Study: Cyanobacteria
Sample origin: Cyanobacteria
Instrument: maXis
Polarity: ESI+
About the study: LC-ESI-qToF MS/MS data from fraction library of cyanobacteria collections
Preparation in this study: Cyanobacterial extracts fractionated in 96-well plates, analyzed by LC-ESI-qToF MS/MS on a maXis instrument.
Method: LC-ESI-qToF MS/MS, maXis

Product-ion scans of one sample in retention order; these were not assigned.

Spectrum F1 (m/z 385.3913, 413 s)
99.0613 <85>  143.1075 <69>  155.1098 <75>  163.1180 <57>  191.1750 <58>
194.0995 <83>  206.2166 <55>  224.9382 <72>  233.1405 <60>  244.0689 <100>
256.9289 <62>  259.0766 <65>  272.0683 <63>  277.1033 <57>  281.0583 <69>
299.1634 <69>  307.0997 <78>  308.1327 <71>  309.2758 <72>  311.0805 <66>
311.1121 <88>  311.1612 <65>  314.1693 <63>  314.8750 <58>  326.8822 <58>
330.1170 <69>  338.1876 <75>  338.9308 <68>  343.0679 <55>  343.2301 <69>
363.7050 <75>  366.2861 <86>  367.2196 <65>  367.2882 <69>  383.1882 <75>
383.7082 <60>

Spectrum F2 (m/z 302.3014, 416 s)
76.0822 <59>  95.0857 <59>  102.0892 <49>  105.0688 <60>  109.0960 <54>
113.9665 <58>  164.9322 <58>  174.0652 <47>  182.1879 <54>  183.2072 <65>
188.0924 <63>  193.1993 <78>  201.1646 <51>  209.1871 <54>  211.2006 <46>
217.1376 <47>  218.9063 <45>  222.9431 <46>  223.0352 <56>  230.8642 <51>
236.1362 <68>  237.2198 <55>  238.9421 <51>  251.2027 <54>  252.1038 <56>
257.1902 <46>  280.9146 <65>  281.0080 <54>  281.0980 <67>  284.9306 <63>
286.2352 <77>  287.2325 <47>  287.9006 <49>  300.1619 <49>  300.3295 <100>

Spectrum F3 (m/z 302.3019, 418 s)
75.9071 <63>  99.8967 <60>  102.0882 <55>  109.1085 <55>  148.1192 <68>
149.1319 <60>  161.1291 <64>  166.1328 <55>  169.0822 <62>  172.1046 <60>
176.0079 <68>  182.1937 <68>  184.1402 <56>  205.0865 <60>  211.2122 <58>
214.8714 <56>  216.0806 <62>  218.1683 <82>  219.1665 <66>  219.2067 <74>
221.1198 <70>  222.7471 <56>  223.1154 <60>  229.8436 <53>  233.1129 <66>
242.9789 <100>  255.1299 <60>  256.1224 <60>  257.2248 <56>  263.1209 <60>
264.2420 <66>  268.1701 <58>  281.0447 <58>  284.2661 <53>  286.3060 <63>
300.2397 <62>

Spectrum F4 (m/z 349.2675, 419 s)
109.1054 <25>  121.0265 <25>  133.1014 <26>  139.1131 <36>  147.9995 <28>
159.1125 <38>  175.1460 <25>  179.0675 <32>  192.9342 <27>  214.2217 <25>
220.1653 <28>  222.1033 <27>  226.1737 <49>  232.1390 <25>  235.2048 <30>
238.1526 <32>  246.1935 <25>  247.9355 <25>  249.1053 <25>  249.9164 <28>
261.1454 <95>  270.3186 <30>  280.8915 <27>  280.9649 <25>  287.9448 <36>
289.9199 <31>  299.1427 <26>  301.1551 <29>  305.2819 <47>  306.2982 <26>
315.2635 <46>  333.2757 <46>  334.2789 <49>  345.3825 <32>  347.1783 <25>
347.2239 <100>

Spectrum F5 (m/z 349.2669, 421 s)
105.0649 <44>  107.0843 <48>  109.1024 <41>  131.0822 <44>  175.0750 <37>
190.8121 <50>  199.1550 <37>  221.1082 <40>  233.1831 <45>  235.0585 <40>
235.2036 <46>  236.1366 <40>  248.1331 <39>  261.1079 <49>  261.1453 <76>
262.1474 <40>  270.3141 <65>  270.9111 <44>  271.3165 <37>  276.2326 <38>
277.2156 <37>  279.1836 <43>  282.9061 <41>  285.1461 <42>  286.9228 <57>
288.9215 <39>  294.0748 <38>  309.1993 <65>  310.2004 <40>  311.2245 <39>
315.2672 <71>  325.3015 <53>  326.0519 <39>  333.2783 <100>  334.1494 <45>
347.2201 <90>

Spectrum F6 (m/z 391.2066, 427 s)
109.1025 <6>  155.0456 <6>  162.0526 <7>  168.0389 <7>  203.0999 <7>
205.0498 <7>  209.9306 <7>  215.1052 <6>  218.9421 <7>  244.1314 <6>
254.9016 <7>  262.1540 <7>  262.1766 <7>  263.0762 <7>  263.1989 <8>
264.1843 <6>  270.1913 <8>  277.2191 <6>  295.1610 <7>  303.3735 <7>
313.2217 <7>  318.1746 <6>  319.9979 <7>  322.9004 <8>  324.6847 <6>
324.9059 <7>  325.2298 <6>  326.8322 <6>  327.1596 <7>  340.2915 <6>
344.7952 <7>  346.1969 <7>  349.1463 <7>  372.2864 <7>  389.2259 <35>
389.2659 <100>

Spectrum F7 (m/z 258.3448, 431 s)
97.0987 <79>  101.9537 <97>  109.1003 <58>  157.0887 <57>  164.1540 <58>
165.1622 <54>  174.0891 <53>  176.9333 <58>  179.1075 <54>  180.9817 <58>
183.0648 <67>  189.1612 <71>  207.1750 <58>  213.0556 <57>  214.9213 <49>
226.0708 <53>  228.1367 <62>  228.9519 <50>  231.1761 <51>  233.1224 <59>
239.1271 <47>  246.1406 <68>  254.9524 <57>  256.2592 <61>  256.2980 <100>

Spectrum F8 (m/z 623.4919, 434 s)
191.0899 <43>  214.9680 <57>  216.9358 <65>  226.9534 <67>  243.9355 <54>
253.1447 <44>  259.0992 <52>  287.9518 <43>  288.9182 <64>  298.1856 <73>
299.1808 <46>  301.1492 <51>  304.1364 <46>  331.1411 <44>  344.1636 <55>
348.1518 <68>  351.1791 <58>  355.1763 <45>  366.1350 <45>  373.1844 <61>
395.4268 <53>  405.2039 <71>  418.8722 <72>  432.1710 <47>  433.2033 <56>
486.8657 <100>  487.8770 <55>  554.1935 <44>  579.3207 <44>  581.1708 <46>
603.2542 <60>  603.3031 <48>  604.4228 <49>  620.4381 <67>  621.3127 <56>
621.4434 <47>

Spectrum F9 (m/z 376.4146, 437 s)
107.9685 <59>  120.9921 <66>  133.0824 <74>  158.9620 <51>  180.0834 <52>
199.7985 <63>  226.0497 <79>  227.0770 <56>  239.1085 <60>  240.9118 <73>
243.0567 <49>  277.2089 <69>  296.3344 <51>  300.2106 <71>  300.3209 <48>
321.1946 <66>  325.0287 <69>  333.1680 <51>  337.8951 <79>  363.3029 <53>
368.1697 <67>  374.2343 <100>

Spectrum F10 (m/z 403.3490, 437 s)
129.0694 <75>  159.0373 <66>  186.1140 <100>  226.1275 <71>  271.1076 <63>
277.0664 <59>  282.2304 <66>  287.1688 <63>  299.0912 <69>  311.8496 <73>
315.1653 <76>  322.2510 <98>  325.2296 <63>  339.2277 <61>  355.2249 <61>
391.1808 <66>  401.1685 <80>  401.2881 <75>

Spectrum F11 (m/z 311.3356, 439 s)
95.0859 <50>  101.0016 <38>  107.9685 <35>  133.1037 <41>  140.9852 <32>
169.0850 <36>  179.0036 <42>  219.2305 <34>  244.8686 <37>  248.8984 <42>
270.2860 <35>  277.2156 <43>  279.1872 <41>  290.2013 <33>  291.1783 <48>
309.1202 <37>  309.1996 <100>

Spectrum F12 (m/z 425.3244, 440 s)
138.9984 <55>  166.0691 <63>  183.1404 <76>  188.0192 <61>  189.0929 <49>
197.0186 <60>  203.1256 <64>  211.1404 <59>  213.0268 <73>  219.9059 <57>
220.9376 <36>  230.1338 <57>  239.1488 <48>  281.1321 <100>  288.9271 <41>
290.9648 <48>  292.0212 <48>  295.0689 <64>  305.6931 <49>  310.1338 <56>
311.2520 <57>  327.9052 <53>  345.1797 <49>  345.2480 <53>  351.2428 <67>
356.1485 <49>  363.1859 <53>  365.1927 <53>  369.1444 <51>  370.1773 <51>
386.2308 <60>  397.2255 <55>  403.2601 <55>  420.4200 <67>
